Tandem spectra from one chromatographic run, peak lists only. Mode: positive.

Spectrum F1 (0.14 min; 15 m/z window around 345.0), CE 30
#m/e  I
51.941  18
61.011  14
75.027  21
77.042  55
79.022  17
91.058  63
93.037  84
97.102  11
105.073  25
136.062  12
226.894  18
297.816  29
325.811  11
329.323  100
330.325  26
330.912  14
336.804  13
343.338  12

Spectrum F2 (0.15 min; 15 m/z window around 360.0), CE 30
#m/e  I
51.941  20
180.888  16
197.891  18
215.901  24
226.893  29
254.888  22
285.814  24
287.832  34
302.818  17
308.807  31
314.819  24
318.791  33
326.816  26
334.805  17
336.802  100
337.805  21
352.849  25
354.812  21

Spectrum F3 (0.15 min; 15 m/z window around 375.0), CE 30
#m/e  I
51.941  22
55.935  15
72.938  14
224.928  15
226.894  49
254.888  19
282.883  18
287.831  14
296.857  28
297.815  14
308.809  20
308.856  18
314.868  56
318.792  15
336.801  44
352.846  100
355.870  13
370.859  21

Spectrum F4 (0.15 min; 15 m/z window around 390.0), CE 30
#m/e  I
51.941  20
55.935  12
57.071  14
71.086  21
149.023  100
167.034  21
208.883  15
226.894  20
254.888  9
282.883  13
308.808  13
318.792  10
336.801  28
352.846  15
358.837  9
374.829  14
383.865  9
384.824  15

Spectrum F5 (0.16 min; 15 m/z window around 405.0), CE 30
#m/e  I
51.941  32
208.883  58
226.894  100
236.878  21
244.887  21
254.890  31
264.873  22
280.814  24
282.884  31
306.831  20
308.806  57
314.818  43
318.792  31
326.817  39
336.802  88
354.815  21
362.819  25
382.809  24

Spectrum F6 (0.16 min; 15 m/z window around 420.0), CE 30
#m/e  I
51.941  16
57.071  36
71.086  100
85.102  61
127.148  18
149.023  95
150.027  9
208.883  18
226.893  29
236.877  9
264.873  12
282.882  15
293.176  10
308.808  20
314.868  10
336.802  19
354.816  13
411.810  11

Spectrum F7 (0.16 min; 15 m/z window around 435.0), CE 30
#m/e  I
51.941  73
55.935  32
98.985  26
226.894  69
254.888  27
280.812  22
282.883  24
287.830  41
297.815  48
302.818  22
308.807  40
314.819  48
318.793  26
326.818  41
330.813  26
336.804  100
337.804  24
425.734  30

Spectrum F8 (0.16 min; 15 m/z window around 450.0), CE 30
#m/e  I
51.941  20
149.023  29
226.894  20
286.873  14
287.831  14
308.809  14
314.819  15
326.819  13
336.801  39
362.798  36
374.797  12
386.796  29
414.791  25
418.786  22
422.783  15
423.780  13
424.776  100
426.781  11

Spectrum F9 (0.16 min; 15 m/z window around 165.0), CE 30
#m/e  I
55.935  32
56.943  37
72.938  62
90.948  100
104.964  30
105.935  29
108.958  35
116.966  15
118.943  22
122.974  27
123.945  48
130.980  25
132.958  48
134.974  21
136.953  40
148.990  17
150.969  31
159.013  26

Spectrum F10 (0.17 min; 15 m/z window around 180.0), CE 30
#m/e  I
51.941  31
61.011  25
67.936  20
72.938  38
79.022  39
90.948  52
102.948  31
114.948  19
119.951  28
132.959  67
134.956  63
136.953  23
150.951  100
152.967  62
159.013  21
163.977  38
168.961  54
177.956  49

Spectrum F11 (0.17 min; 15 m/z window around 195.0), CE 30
#m/e  I
51.941  24
55.935  19
67.936  17
72.938  23
89.060  37
90.948  31
102.948  23
132.959  34
134.956  24
136.953  20
145.966  35
150.951  32
152.967  22
163.977  67
177.956  100
181.987  18
190.999  16
191.972  32

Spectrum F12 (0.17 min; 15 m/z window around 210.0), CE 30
#m/e  I
51.941  28
55.935  20
72.938  28
90.948  34
99.044  20
102.948  14
108.958  11
116.964  16
132.958  28
134.974  19
141.000  13
163.977  11
176.984  15
177.956  15
179.000  35
186.948  18
196.933  100
201.923  13

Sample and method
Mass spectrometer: Thermo Q Exactive Orbitrap
Material: small molecule standard mixes
Method: positive ion mode, C18 reversed phase
Run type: standard
Sample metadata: pulldowngroup: standards; chromatography: Reversed phase; Thermo Hypersil GOLD aQ C18 (100 x 2.1mm,1.9um); sample source: standards (STD)
Title: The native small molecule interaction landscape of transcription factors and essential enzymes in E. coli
